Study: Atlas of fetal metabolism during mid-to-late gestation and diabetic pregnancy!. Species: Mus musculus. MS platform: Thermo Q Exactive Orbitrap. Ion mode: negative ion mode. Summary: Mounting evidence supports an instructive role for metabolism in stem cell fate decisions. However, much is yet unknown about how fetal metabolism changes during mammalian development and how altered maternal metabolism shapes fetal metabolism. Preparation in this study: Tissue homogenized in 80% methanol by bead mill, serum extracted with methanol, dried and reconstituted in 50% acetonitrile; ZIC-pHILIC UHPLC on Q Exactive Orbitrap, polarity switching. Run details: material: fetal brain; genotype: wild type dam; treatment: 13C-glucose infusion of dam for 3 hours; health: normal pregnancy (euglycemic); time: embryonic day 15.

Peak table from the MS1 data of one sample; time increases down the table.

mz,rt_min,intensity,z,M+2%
312.914,22.76,1.3e4,-,-
272.922,22.76,1.3e4,-,-
520.808,22.76,1.3e4,-,-
195.905,22.82,6.7e4,-,-
272.883,22.82,6.0e4,-,-
117.927,22.82,4.9e4,-,-
182.995,22.82,2.6e4,-,-
114.933,22.82,2.4e4,-,-
192.910,22.82,2.2e4,-,-
156.954,22.82,2.0e4,-,-
311.295,22.82,1.7e4,-,-
196.902,22.82,1.5e4,-,-
234.921,22.82,1.4e4,-,-
328.924,22.88,1.9e5,1,11
232.924,22.88,1.5e5,-,-
154.946,22.88,1.4e5,-,-
173.956,22.88,1.1e5,1,-
297.152,22.88,9.6e4,1,-
174.953,22.88,6.9e4,-,-
339.199,22.88,5.8e4,1,-
235.120,22.88,5.8e4,-,-
392.862,22.88,4.7e4,1,-
134.972,22.88,4.4e4,-,-
414.844,22.88,4.1e4,1,-
292.191,22.88,3.4e4,-,-
194.939,22.88,3.3e4,-,-
272.018,22.88,2.8e4,-,-
318.904,22.88,2.7e4,-,-
233.923,22.88,2.1e4,-,-
276.196,22.88,1.9e4,-,-
264.160,22.88,1.9e4,-,-
428.872,22.88,1.8e4,-,-
155.946,22.88,1.5e4,-,-
236.184,22.88,1.2e4,-,-
406.901,22.93,1.9e5,1,12
490.872,22.93,1.0e5,-,-
182.897,22.93,9.5e4,-,-
492.870,22.93,8.1e4,-,-
488.876,22.93,5.6e4,-,-
499.148,22.93,3.9e4,1,-
485.132,22.93,3.9e4,-,-
208.934,22.93,3.7e4,-,-
494.867,22.93,3.4e4,-,-
310.901,22.93,3.1e4,-,-
184.931,22.93,3.0e4,-,-
94.954,22.93,2.9e4,-,-
184.951,22.93,2.8e4,-,-
207.011,22.93,2.5e4,-,-
316.906,22.93,2.4e4,-,-
221.154,22.93,1.9e4,-,-
388.891,22.93,1.7e4,-,-
210.931,22.93,1.6e4,-,-
471.117,22.93,1.6e4,-,-
316.044,22.93,1.5e4,-,-
430.870,22.93,1.4e4,-,-
148.951,22.93,1.4e4,-,-
166.060,22.93,1.4e4,-,-
253.144,22.93,1.2e4,-,-
189.130,22.99,7.1e4,-,-
235.953,22.99,6.5e4,-,-
226.180,22.99,3.7e4,-,-
94.970,22.99,2.8e4,-,-
484.878,22.99,2.6e4,-,-
94.976,22.99,1.7e4,-,-
248.165,22.99,1.7e4,-,-
236.165,22.99,1.6e4,-,-
299.258,22.99,1.4e4,-,-
361.259,22.99,1.4e4,-,-
292.890,22.99,1.4e4,-,-
498.827,22.99,1.3e4,-,-
235.181,23.04,9.4e4,-,-
182.954,23.04,8.7e4,-,-
247.181,23.04,3.2e4,-,-
133.064,23.04,2.8e4,-,-
158.910,23.04,2.7e4,-,-
182.946,23.04,2.3e4,-,-
160.075,23.04,1.9e4,-,-
175.024,23.04,1.4e4,-,-
313.930,23.04,1.4e4,-,-
278.187,23.04,1.3e4,-,-
167.052,23.04,1.3e4,-,-
195.102,23.04,1.3e4,-,-
355.097,23.04,1.3e4,-,-
191.018,23.10,8.2e4,1,24
248.972,23.10,5.4e4,-,-
343.062,23.10,4.9e4,-,-
114.935,23.10,4.5e4,-,-
205.159,23.10,3.7e4,-,-
160.910,23.10,2.8e4,-,-
163.111,23.10,2.5e4,-,-
233.190,23.10,2.1e4,-,-
337.897,23.10,2.1e4,-,-
167.118,23.10,1.9e4,-,-
123.901,23.10,1.7e4,-,-
329.287,23.10,1.4e4,-,-
133.013,23.10,1.2e4,-,-
182.936,23.15,1.1e5,-,-
182.955,23.15,9.6e4,-,-
182.987,23.15,8.8e4,-,-
411.089,23.15,7.9e4,1,-
184.933,23.15,3.5e4,-,-
184.952,23.15,2.7e4,-,-
166.030,23.15,2.0e4,-,-
186.517,23.15,1.7e4,-,-
414.874,23.15,1.4e4,-,-
510.874,23.21,1.4e4,-,-
120.044,23.27,2.7e4,-,-
336.897,23.33,8.2e4,-,-
137.026,23.33,2.4e4,-,-
116.933,23.33,2.3e4,-,-
398.020,23.33,2.0e4,-,-
140.010,23.33,1.8e4,-,-
126.904,23.33,1.3e4,-,-
95.004,23.39,3.5e4,-,-
186.932,23.39,2.3e4,-,-
200.911,23.45,1.5e4,-,-
139.006,23.51,3.8e4,-,-
77.013,23.51,1.6e4,-,-
166.060,23.51,1.4e4,-,-
183.029,23.57,1.2e5,-,-
306.076,23.63,3.0e4,-,-
167.052,23.63,1.8e4,-,-
396.025,23.69,4.4e4,-,-
182.930,23.69,3.9e4,-,-
109.940,23.69,1.4e4,-,-
141.936,23.69,1.3e4,-,-
338.894,23.69,1.3e4,-,-
184.937,23.81,6.3e4,-,-
182.980,23.81,2.6e4,-,-
335.901,23.81,1.8e4,-,-
439.874,23.87,1.3e4,-,-
182.987,23.93,9.8e4,-,-
184.932,23.93,3.6e4,-,-
94.969,23.93,2.9e4,-,-
94.955,23.93,2.9e4,-,-
124.006,23.93,2.8e4,-,-
440.871,23.93,2.7e4,-,-
184.892,23.99,3.2e4,-,-
136.947,23.99,3.0e4,-,-
79.956,23.99,2.4e4,-,-
165.996,23.99,2.0e4,-,-
109.003,23.99,1.7e4,-,-
183.031,24.05,4.4e4,-,-
94.989,24.05,2.8e4,-,-
374.043,24.05,1.3e4,-,-
184.952,24.11,2.7e4,-,-
185.028,24.11,2.6e4,-,-
95.004,24.11,2.4e4,-,-
278.928,24.11,1.8e4,-,-
166.045,24.17,1.4e4,-,-
136.941,24.23,1.3e4,-,-
302.927,24.29,3.2e4,-,-
380.904,24.41,4.3e4,-,-
248.079,24.41,4.0e4,-,-
184.989,24.41,3.0e4,-,-
379.908,24.41,2.2e4,-,-
94.976,24.41,1.7e4,-,-
166.060,24.41,1.5e4,-,-
184.952,24.48,3.0e4,-,-
182.979,24.48,2.3e4,-,-
94.970,24.48,2.2e4,-,-
166.078,24.48,1.7e4,-,-
183.027,24.53,9.2e4,-,-
424.911,24.59,1.2e4,-,-
182.930,24.66,4.1e4,-,-
182.898,24.72,9.5e4,-,-
79.955,24.78,2.3e4,-,-
167.052,24.78,1.6e4,-,-
94.982,24.90,1.3e4,-,-
182.896,24.96,9.3e4,-,-
184.952,24.96,2.8e4,-,-
169.086,24.96,1.3e4,-,-
182.990,25.14,1.0e5,-,-
241.964,25.31,2.4e4,-,-
166.060,25.43,1.7e4,-,-
182.934,25.49,1.1e5,-,-
109.003,25.49,1.9e4,-,-
182.930,25.55,3.9e4,-,-
182.998,25.55,2.9e4,-,-
184.986,25.61,3.8e4,-,-
185.028,25.61,3.7e4,-,-
182.996,25.61,3.2e4,-,-
182.898,25.67,1.3e5,-,-
184.894,25.67,4.0e4,-,-
94.992,25.67,3.8e4,-,-
166.076,25.67,2.5e4,-,-
166.028,25.67,2.4e4,-,-
167.052,25.67,1.9e4,-,-
184.937,25.78,2.6e4,-,-
166.111,25.97,1.6e4,-,-
95.004,26.03,1.3e4,-,-
184.952,26.20,3.1e4,-,-
94.991,26.50,2.6e4,-,-
183.028,26.56,1.2e5,-,-
185.026,26.56,3.9e4,-,-
166.109,26.56,2.6e4,-,-
182.987,26.68,9.5e4,-,-
182.955,26.74,9.7e4,-,-
184.952,26.74,3.0e4,-,-
167.052,26.74,1.9e4,-,-
77.013,26.79,2.2e4,-,-
184.989,26.85,3.6e4,-,-
166.078,26.85,2.6e4,-,-
165.997,26.85,2.2e4,-,-
166.065,26.91,1.8e4,-,-
166.060,26.97,1.9e4,-,-
106.040,27.04,2.3e4,-,-
184.930,27.04,1.9e4,-,-
94.992,27.44,2.4e4,-,-
77.013,27.44,1.6e4,-,-
182.988,27.56,9.8e4,-,-
182.896,27.62,1.0e5,-,-
